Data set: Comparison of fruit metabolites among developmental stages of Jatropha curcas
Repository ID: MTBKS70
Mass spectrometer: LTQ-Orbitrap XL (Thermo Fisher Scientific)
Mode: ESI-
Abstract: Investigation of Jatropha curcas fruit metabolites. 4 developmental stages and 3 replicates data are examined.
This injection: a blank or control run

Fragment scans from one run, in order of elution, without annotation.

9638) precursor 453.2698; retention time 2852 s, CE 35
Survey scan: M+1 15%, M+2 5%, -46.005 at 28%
407.240 | 100%; 434.878 | 7%

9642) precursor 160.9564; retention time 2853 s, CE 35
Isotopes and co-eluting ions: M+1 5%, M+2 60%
125.017 | 100%

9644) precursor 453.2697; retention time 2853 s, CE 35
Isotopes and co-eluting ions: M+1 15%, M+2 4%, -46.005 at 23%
407.263 | 100%; 434.842 | 7%

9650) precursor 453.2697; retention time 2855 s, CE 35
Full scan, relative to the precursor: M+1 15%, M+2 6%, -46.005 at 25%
407.272 | 100%; 435.041 | 6%

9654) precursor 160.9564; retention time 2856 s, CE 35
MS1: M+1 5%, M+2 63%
125.059 | 100%; 160.960 | 25%

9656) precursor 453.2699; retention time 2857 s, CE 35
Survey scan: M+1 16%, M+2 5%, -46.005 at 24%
407.270 | 100%; 434.865 | 7%

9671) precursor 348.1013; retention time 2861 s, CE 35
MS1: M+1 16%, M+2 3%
207.090 | 100%; 304.055 | 82%

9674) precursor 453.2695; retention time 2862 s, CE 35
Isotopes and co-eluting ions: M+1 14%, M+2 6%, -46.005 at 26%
407.241 | 100%; 435.061 | 6%

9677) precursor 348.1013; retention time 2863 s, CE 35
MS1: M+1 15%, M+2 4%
207.070 | 100%; 304.066 | 88%

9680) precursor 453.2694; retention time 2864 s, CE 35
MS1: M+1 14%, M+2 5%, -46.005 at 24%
407.250 | 100%; 434.784 | 6%

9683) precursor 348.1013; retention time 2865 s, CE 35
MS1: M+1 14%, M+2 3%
207.083 | 100%; 303.557 | 5%; 304.181 | 78%

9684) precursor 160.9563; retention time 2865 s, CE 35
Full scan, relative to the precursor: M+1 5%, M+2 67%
125.036 | 100%

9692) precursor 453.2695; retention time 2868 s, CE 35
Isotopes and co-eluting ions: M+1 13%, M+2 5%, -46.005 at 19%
407.206 | 100%; 434.854 | 6%

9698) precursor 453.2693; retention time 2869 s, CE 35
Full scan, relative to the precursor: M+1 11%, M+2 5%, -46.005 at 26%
407.248 | 100%; 435.051 | 6%

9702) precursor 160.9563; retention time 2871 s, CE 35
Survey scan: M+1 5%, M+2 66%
125.084 | 100%

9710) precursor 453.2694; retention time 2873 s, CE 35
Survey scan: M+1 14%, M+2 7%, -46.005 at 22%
407.226 | 100%; 434.936 | 5%

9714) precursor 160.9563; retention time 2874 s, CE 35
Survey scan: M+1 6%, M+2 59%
125.017 | 100%

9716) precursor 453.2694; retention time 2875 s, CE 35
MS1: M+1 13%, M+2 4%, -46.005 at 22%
407.235 | 100%; 435.118 | 5%

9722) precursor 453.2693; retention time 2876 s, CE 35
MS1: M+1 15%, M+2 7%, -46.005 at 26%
407.272 | 100%; 434.954 | 6%

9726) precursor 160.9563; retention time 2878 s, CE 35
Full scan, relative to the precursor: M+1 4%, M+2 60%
125.055 | 100%

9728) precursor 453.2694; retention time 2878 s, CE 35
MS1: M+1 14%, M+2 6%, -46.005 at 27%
407.223 | 100%; 434.827 | 7%

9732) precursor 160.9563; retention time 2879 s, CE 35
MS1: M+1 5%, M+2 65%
125.062 | 100%

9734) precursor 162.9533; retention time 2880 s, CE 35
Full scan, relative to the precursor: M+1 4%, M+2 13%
125.086 | 100%; 127.024 | 78%

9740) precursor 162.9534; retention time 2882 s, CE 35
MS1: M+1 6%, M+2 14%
125.047 | 100%; 126.994 | 95%

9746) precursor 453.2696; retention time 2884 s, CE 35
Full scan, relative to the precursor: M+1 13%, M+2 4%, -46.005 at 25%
407.247 | 100%; 434.873 | 6%

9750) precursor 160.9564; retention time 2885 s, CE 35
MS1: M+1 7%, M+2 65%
125.058 | 100%

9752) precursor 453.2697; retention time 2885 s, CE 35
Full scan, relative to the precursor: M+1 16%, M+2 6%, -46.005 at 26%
407.275 | 100%; 434.856 | 7%

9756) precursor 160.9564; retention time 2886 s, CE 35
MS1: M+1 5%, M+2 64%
125.042 | 100%

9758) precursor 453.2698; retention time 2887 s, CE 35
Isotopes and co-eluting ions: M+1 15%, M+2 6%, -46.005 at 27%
407.221 | 100%; 435.076 | 5%

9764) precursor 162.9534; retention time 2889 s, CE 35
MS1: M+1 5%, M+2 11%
119.094 | 2%; 125.049 | 100%; 127.046 | 94%

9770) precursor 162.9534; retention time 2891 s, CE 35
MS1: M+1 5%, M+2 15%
119.038 | 2%; 125.046 | 100%; 127.069 | 97%

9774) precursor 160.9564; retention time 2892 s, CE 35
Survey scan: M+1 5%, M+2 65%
125.063 | 100%

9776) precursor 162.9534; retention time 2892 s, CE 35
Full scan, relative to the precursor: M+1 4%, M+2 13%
125.045 | 100%; 126.982 | 87%; 143.160 | 3%

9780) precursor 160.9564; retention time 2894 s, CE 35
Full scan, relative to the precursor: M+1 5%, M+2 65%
125.046 | 100%

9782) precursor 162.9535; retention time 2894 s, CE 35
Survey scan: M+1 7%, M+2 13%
124.961 | 84%; 127.043 | 100%

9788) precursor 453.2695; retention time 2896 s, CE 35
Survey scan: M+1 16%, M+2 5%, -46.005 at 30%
407.309 | 100%; 434.910 | 7%

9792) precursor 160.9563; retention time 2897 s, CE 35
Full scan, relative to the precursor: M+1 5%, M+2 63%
125.038 | 100%

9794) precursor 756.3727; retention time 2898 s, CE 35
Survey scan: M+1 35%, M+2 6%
304.177 | 37%; 347.371 | 15%; 348.014 | 100%; 412.313 | 2%; 426.090 | 5%; 454.201 | 3%; 700.579 | 3%; 701.666 | 17%; 702.734 | 7%; 711.520 | 3%; 717.397 | 8%; 719.141 | 4%

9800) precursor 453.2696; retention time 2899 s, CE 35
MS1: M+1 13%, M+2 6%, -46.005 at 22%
407.253 | 100%; 435.064 | 6%

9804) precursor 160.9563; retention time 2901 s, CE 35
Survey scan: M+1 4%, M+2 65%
124.964 | 100%
